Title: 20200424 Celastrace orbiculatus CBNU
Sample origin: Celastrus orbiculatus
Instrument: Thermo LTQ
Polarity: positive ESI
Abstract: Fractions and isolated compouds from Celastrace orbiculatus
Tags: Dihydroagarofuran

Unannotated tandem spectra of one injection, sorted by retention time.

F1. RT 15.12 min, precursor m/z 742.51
Main peaks [25-100%]	657.52 675.55
Other peaks [0-25%]	349.39 407.35 443.44 449.32 461.47 487.45 621.64 639.57 689.44 707.45

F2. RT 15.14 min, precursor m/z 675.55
Main peaks [25-100%]	639.61 657.53
Other peaks [0-25%]	265.07 321.20 331.31 349.41 387.39 405.24 431.38 443.26 447.33 449.31 461.46 469.47 487.43 497.52 513.41 515.52 533.50 603.64 613.60 621.58

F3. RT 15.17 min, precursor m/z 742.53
Main peaks [25-100%]	657.48 675.47
Other peaks [0-25%]	349.27 407.31 449.41 461.46 487.43 531.33 621.59 639.53 671.42 689.57 693.46 707.39

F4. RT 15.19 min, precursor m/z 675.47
Main peaks [25-100%]	639.54 657.51
Other peaks [0-25%]	265.22 349.28 387.44 405.33 407.42 425.37 429.33 431.42 449.41 461.33 469.45 487.38 495.55 497.51 513.44 514.94 515.56 531.53 603.51 621.62

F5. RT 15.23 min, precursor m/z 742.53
Main peaks [25-100%]	657.57 675.47
Other peaks [0-25%]	349.24 407.49 449.41 461.39 531.24 621.57 639.48 671.49 689.42 707.48

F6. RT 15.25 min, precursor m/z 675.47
Main peaks [25-100%]	639.48 657.60
Other peaks [0-25%]	265.21 313.28 321.28 331.35 349.20 387.30 389.39 405.28 407.48 431.44 447.51 448.87 449.49 461.46 487.43 497.36 513.29 515.48 603.61 621.56

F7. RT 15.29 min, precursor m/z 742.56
Main peaks [25-100%]	657.58 675.47
Other peaks [0-25%]	349.27 407.29 449.33 461.40 531.34 621.53 639.51 689.40 693.46 707.40

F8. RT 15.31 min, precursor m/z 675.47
Main peaks [25-100%]	639.60 657.52
Other peaks [0-25%]	265.22 293.41 349.22 387.35 405.19 407.38 431.44 435.42 443.52 449.46 461.48 479.50 487.48 495.39 497.51 513.46 515.46 531.39 603.67 621.54

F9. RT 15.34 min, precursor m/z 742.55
Main peaks [25-100%]	657.50 675.49
Other peaks [0-25%]	349.28 407.38 449.41 461.38 487.39 621.65 639.50 671.51 689.59 693.52 707.51

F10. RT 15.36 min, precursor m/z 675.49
Main peaks [25-100%]	639.51 657.62
Other peaks [0-25%]	265.13 331.25 349.36 405.30 429.32 431.39 443.39 447.43 449.42 461.45 469.44 487.42 497.37 513.42 515.42 531.28 603.60 621.50

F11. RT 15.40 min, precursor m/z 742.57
Main peaks [25-100%]	657.50 675.51
Other peaks [0-25%]	349.25 407.44 449.33 461.42 487.37 621.56 639.57 671.63 689.43 707.49

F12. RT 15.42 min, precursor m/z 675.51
Main peaks [25-100%]	639.54 657.61
Other peaks [0-25%]	265.29 331.30 349.23 387.42 405.30 407.33 413.51 429.33 431.34 447.31 449.32 461.45 487.39 491.41 497.49 513.33 515.44 531.31 603.48 621.63

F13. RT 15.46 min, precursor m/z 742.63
Main peaks [25-100%]	657.51 675.49
Other peaks [0-25%]	349.21 407.38 447.51 449.34 461.43 487.41 531.40 621.64 639.55 671.52 689.45 693.61 707.47

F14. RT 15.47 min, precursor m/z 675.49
Main peaks [25-100%]	639.51 657.52
Other peaks [0-25%]	265.27 331.34 349.28 387.34 405.35 407.42 431.25 443.42 447.46 449.40 461.37 469.45 487.43 497.50 513.39 515.40 531.43 603.61 621.59

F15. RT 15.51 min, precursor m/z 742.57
Main peaks [25-100%]	657.51 675.46
Other peaks [0-25%]	349.32 407.37 449.40 461.49 621.56 639.46 671.43 689.45 693.66 707.31

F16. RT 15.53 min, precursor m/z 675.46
Main peaks [25-100%]	639.49 657.60
Other peaks [0-25%]	265.15 331.27 349.31 369.38 387.28 405.26 413.52 431.34 447.44 449.40 461.44 469.53 479.45 487.37 497.49 513.49 515.48 531.44 603.58 621.59

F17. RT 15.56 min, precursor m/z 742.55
Main peaks [25-100%]	657.49 675.50
Other peaks [0-25%]	349.29 407.46 449.33 461.47 487.41 531.36 621.49 639.59 671.63 689.49 707.61

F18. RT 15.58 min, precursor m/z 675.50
Main peaks [25-100%]	639.52 657.52
Other peaks [0-25%]	265.09 331.34 349.21 369.38 387.38 405.33 407.29 413.51 447.48 449.37 461.44 479.45 487.46 497.60 513.49 515.42 531.34 603.56 613.67 621.58

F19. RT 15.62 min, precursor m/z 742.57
Main peaks [25-100%]	657.47 675.49
Other peaks [0-25%]	349.34 407.28 449.32 461.33 621.58 639.56 689.44 707.30

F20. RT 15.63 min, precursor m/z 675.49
Main peaks [25-100%]	639.60 657.59
Other peaks [0-25%]	265.20 313.21 321.33 331.21 349.44 387.42 405.34 407.30 431.54 449.33 461.45 469.61 479.51 487.30 497.47 513.41 515.45 531.37 603.59 621.59

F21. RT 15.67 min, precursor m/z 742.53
Main peaks [25-100%]	657.49 675.49
Other peaks [0-25%]	349.26 407.35 449.36 461.41 531.44 621.53 639.49 671.53 689.52 693.54 707.42

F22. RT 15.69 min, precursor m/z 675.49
Main peaks [25-100%]	639.61 657.58
Other peaks [0-25%]	265.26 331.20 349.41 387.36 405.44 429.37 431.21 435.42 449.33 451.54 461.43 469.49 479.39 487.37 495.39 497.33 513.32 515.47 603.43 621.57

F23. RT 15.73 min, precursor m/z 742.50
Main peaks [25-100%]	657.51 675.51
Other peaks [0-25%]	349.31 407.42 449.32 461.36 531.33 621.50 639.50 689.48 693.57 707.30

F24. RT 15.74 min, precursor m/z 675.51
Main peaks [25-100%]	639.52 657.52
Other peaks [0-25%]	265.18 313.30 319.38 331.28 349.35 387.26 405.30 407.60 429.39 431.33 447.35 449.40 451.40 461.45 479.51 497.49 513.44 515.42 603.55 621.59

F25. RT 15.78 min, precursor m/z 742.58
Main peaks [25-100%]	657.51 675.51
Other peaks [0-25%]	349.26 407.42 429.38 449.32 461.43 531.27 621.58 639.49 671.62 689.45 693.50 707.40

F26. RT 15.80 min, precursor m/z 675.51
Main peaks [25-100%]	639.59 657.51
Other peaks [0-25%]	265.12 291.24 331.24 349.34 387.43 405.28 407.46 431.36 447.37 449.35 461.39 487.55 497.41 513.48 515.41 603.54 621.48

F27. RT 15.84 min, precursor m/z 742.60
Main peaks [25-100%]	657.49 675.49
Other peaks [0-25%]	349.29 407.30 449.39 461.48 487.38 531.47 621.63 639.57 689.46 693.55 707.50

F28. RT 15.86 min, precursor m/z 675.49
Main peaks [25-100%]	639.53 657.60
Other peaks [0-25%]	265.27 331.17 349.32 387.22 405.35 429.48 431.40 447.34 449.37 461.35 477.38 487.44 495.44 497.51 513.39 515.55 603.57 621.61

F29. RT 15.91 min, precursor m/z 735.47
Main peaks [25-100%]	277.27 299.37 321.32 623.54 691.61
Other peaks [0-25%]	221.14 253.03 261.19 265.12 279.18 283.28 303.30 305.29 309.39 343.34 353.27 397.36 471.49 535.21 543.56 603.68 647.58

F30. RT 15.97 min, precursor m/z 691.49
Main peaks [25-100%]	277.27 321.29 579.36 603.41 647.51
Other peaks [0-25%]	217.10 221.14 233.30 235.06 255.26 261.10 263.12 265.15 279.24 299.28 303.19 309.12 343.26 387.32 397.30 491.40 515.42
